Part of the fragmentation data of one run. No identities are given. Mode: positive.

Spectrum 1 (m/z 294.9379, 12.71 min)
90.9755=15.3
115.9647=100.0
117.9593=97.4
119.9572=17.5
182.8996=13.5
211.9451=17.5
229.9587=14.6
231.9518=15.1
233.0446=13.8
251.1404=13.5

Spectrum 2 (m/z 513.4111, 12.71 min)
107.0486=7.4
109.1026=7.5
254.1451=7.8
256.2614=21.5
283.2661=12.6
284.2667=7.8
304.9684=7.9
329.2549=7.5
340.1957=8.8
513.4122=100.0

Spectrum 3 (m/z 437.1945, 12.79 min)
115.0803=11.6
140.0662=15.0
155.0066=10.4
267.1066=10.6
335.1360=10.3
386.1487=14.2
413.1786=9.9
435.2274=10.2
435.3184=13.7
437.1923=100.0

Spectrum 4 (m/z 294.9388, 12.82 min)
115.9641=91.4
116.9724=17.1
117.9597=100.0
133.9744=21.4
137.9710=13.0
211.9485=19.2
213.1167=11.2
218.0901=11.6
229.9615=13.0
238.8797=13.0

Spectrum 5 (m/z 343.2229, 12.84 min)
57.9664=14.7
149.0969=15.2
159.0020=13.5
175.0343=16.4
191.0011=13.5
201.1195=14.0
341.1743=16.6
341.2130=16.6
341.2866=14.7
343.2226=100.0

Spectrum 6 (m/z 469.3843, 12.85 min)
124.0318=7.9
133.0013=8.4
158.0829=7.9
192.9786=9.4
213.1282=7.8
301.2045=9.5
305.1837=8.9
466.5206=8.2
466.5616=9.4
469.3869=100.0

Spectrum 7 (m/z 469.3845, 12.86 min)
167.0746=7.5
199.0384=7.7
217.0522=7.6
290.0589=7.5
311.1017=7.7
361.2861=7.5
451.3429=8.0
466.5300=12.5
467.2490=9.5
469.3861=100.0

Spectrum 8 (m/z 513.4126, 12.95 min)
88.0756=10.0
177.0494=10.1
246.0885=8.8
256.2630=18.4
283.2607=10.6
323.1722=8.8
325.9798=9.1
328.2287=10.2
364.0801=9.6
513.4105=100.0

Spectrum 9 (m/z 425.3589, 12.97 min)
90.9794=15.7
131.0002=22.3
157.0303=11.9
158.9581=17.9
159.0001=14.3
183.0523=12.8
185.0093=14.6
187.0072=11.9
292.7975=12.3
425.3617=100.0

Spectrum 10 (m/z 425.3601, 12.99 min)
132.9851=13.4
153.0247=11.4
170.9946=17.4
174.9923=15.2
188.0157=11.6
199.0052=14.3
200.0701=11.7
213.0429=11.9
359.2101=15.7
425.3600=100.0

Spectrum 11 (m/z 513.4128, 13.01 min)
246.0135=7.6
247.1372=6.4
256.2622=15.7
283.2625=26.2
283.3277=6.6
284.2667=6.4
320.8747=8.6
343.2192=20.3
355.2587=6.5
513.4120=100.0

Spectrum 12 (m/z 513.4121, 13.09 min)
98.1002=6.9
103.0960=11.3
256.2585=19.1
283.2627=15.6
284.2627=8.2
327.2345=10.2
328.2301=9.7
341.2013=6.7
343.2276=8.7
513.4097=100.0

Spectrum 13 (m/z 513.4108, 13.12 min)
72.0593=9.5
132.9074=9.3
184.8916=12.5
257.2695=11.7
283.2602=14.2
283.3075=10.4
284.2761=10.4
343.2175=10.3
344.2221=14.0
513.4099=100.0

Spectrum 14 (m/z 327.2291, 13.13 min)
116.9708=8.5
192.8746=12.2
210.8881=8.7
215.8890=11.8
217.8866=12.4
230.8865=12.0
233.8970=12.6
243.8805=9.7
325.2128=16.4
327.2310=100.0

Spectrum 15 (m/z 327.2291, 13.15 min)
116.9721=9.6
194.8720=14.9
210.8827=13.5
215.8913=12.4
220.8676=12.3
228.8927=10.3
235.8958=12.0
238.8746=10.0
325.2129=18.4
327.2286=100.0

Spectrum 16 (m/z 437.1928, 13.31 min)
132.9921=11.4
158.9989=10.8
229.1677=13.9
281.1003=13.8
286.1148=10.8
313.1673=14.3
339.0492=12.2
391.2521=12.2
393.0811=11.7
437.1942=100.0

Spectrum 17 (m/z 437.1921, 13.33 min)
100.9177=18.6
203.0387=13.5
231.1006=16.6
267.1130=27.0
295.0735=14.3
299.1266=13.1
322.0398=13.7
325.2141=21.9
327.2198=14.7
437.1909=100.0

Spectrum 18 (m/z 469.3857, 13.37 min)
185.0118=8.7
186.0234=7.2
188.0241=7.3
190.8996=6.2
191.1029=7.0
239.1256=6.6
267.1120=6.7
283.0905=7.0
466.5302=7.6
469.3850=100.0

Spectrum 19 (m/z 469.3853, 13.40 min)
163.1236=6.9
171.0018=11.5
185.0109=7.8
207.1439=7.2
233.1239=7.3
325.1514=7.1
343.2222=7.7
383.2483=7.2
384.1244=7.2
469.3862=100.0

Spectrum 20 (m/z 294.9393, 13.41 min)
110.0954=11.3
115.9648=58.0
117.9597=100.0
118.9623=11.0
119.9534=43.0
133.9361=12.2
133.9753=17.9
213.1779=11.7
236.1178=11.9
247.9714=13.9

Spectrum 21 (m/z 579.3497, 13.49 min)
119.9637=14.9
195.0996=14.0
227.0842=21.5
255.0549=17.7
301.1412=19.2
350.1371=15.1
373.2295=16.2
441.9999=14.7
486.3807=16.0
579.3483=100.0

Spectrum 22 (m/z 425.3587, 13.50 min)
145.0225=10.7
158.9941=13.2
169.0535=11.8
173.0125=15.0
174.9912=18.5
189.0067=14.3
289.1420=10.4
297.1430=10.4
341.2006=13.1
425.3608=100.0

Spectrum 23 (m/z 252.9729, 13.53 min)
115.9633=100.0
117.9590=43.7
119.9572=17.2
126.9667=12.3
133.9783=14.0
135.9684=11.6
160.0912=12.1
170.1901=10.9
195.1098=12.0
196.0587=11.1

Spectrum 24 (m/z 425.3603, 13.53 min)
170.9904=13.4
173.0141=17.8
176.9868=17.1
181.0538=13.8
186.9761=12.7
189.0043=17.8
319.1680=11.7
343.1905=11.7
343.2500=11.2
425.3598=100.0

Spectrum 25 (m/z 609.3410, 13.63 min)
90.9767=15.5
101.0716=15.3
229.1527=16.2
281.0570=14.4
301.2207=14.9
374.2076=14.0
383.1621=13.7
431.2672=14.9
475.4221=13.7
609.3387=100.0

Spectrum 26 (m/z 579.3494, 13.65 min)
101.0436=13.9
233.1205=12.0
238.1642=12.0
255.0625=17.0
319.2176=12.6
323.1146=12.2
327.2280=24.6
344.2259=17.1
439.5251=12.6
579.3498=100.0

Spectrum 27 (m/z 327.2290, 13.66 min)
116.9745=16.7
192.8731=13.5
228.8958=14.3
230.8694=14.7
233.8983=9.9
243.8834=17.7
245.8748=12.6
261.8991=9.9
325.2107=17.0
327.2292=100.0

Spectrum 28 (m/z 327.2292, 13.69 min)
115.9616=12.1
185.8778=9.6
210.8822=9.4
212.8811=8.7
215.8901=17.8
217.8847=14.5
233.9009=12.3
243.8834=11.6
325.2132=18.0
327.2298=100.0

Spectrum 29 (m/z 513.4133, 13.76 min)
88.0905=12.3
97.1025=11.9
180.0745=9.2
211.0294=9.9
256.2609=22.5
287.1808=10.4
327.2308=9.7
343.2191=21.3
376.2520=9.6
513.4108=100.0

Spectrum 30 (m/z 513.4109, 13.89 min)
162.9101=9.1
181.9464=10.1
256.2640=19.2
283.2620=25.8
300.1967=9.5
311.2275=10.4
327.2267=13.6
447.2890=12.4
511.3065=12.0
513.4103=100.0

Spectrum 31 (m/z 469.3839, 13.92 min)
85.0756=8.9
181.0520=13.6
185.0085=10.9
302.2218=8.4
316.2057=8.2
332.9461=11.4
355.2571=8.7
466.5292=8.2
467.4160=8.2
469.3856=100.0

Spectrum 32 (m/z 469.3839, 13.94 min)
118.9706=5.3
126.9755=5.3
140.0683=7.6
158.9622=8.9
184.8860=5.2
189.0034=7.4
401.1335=5.3
401.2012=5.5
467.5270=6.9
469.3854=100.0

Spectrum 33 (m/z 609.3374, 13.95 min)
158.9646=12.5
219.0507=13.5
278.0457=13.3
281.0700=24.0
325.2473=15.2
327.2263=12.7
404.8725=13.9
441.3016=14.1
607.5260=12.5
609.3400=100.0

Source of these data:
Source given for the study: environmental samples
Mass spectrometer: maXis
Preparation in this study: C18 reversed-phase UHPLC on a Bruker maXis Impact, positive polarity LC-MS/MS.
Material: bacterial isolate
Setting: cave
Dataset: Cave Bacteria Metabolic Profiling
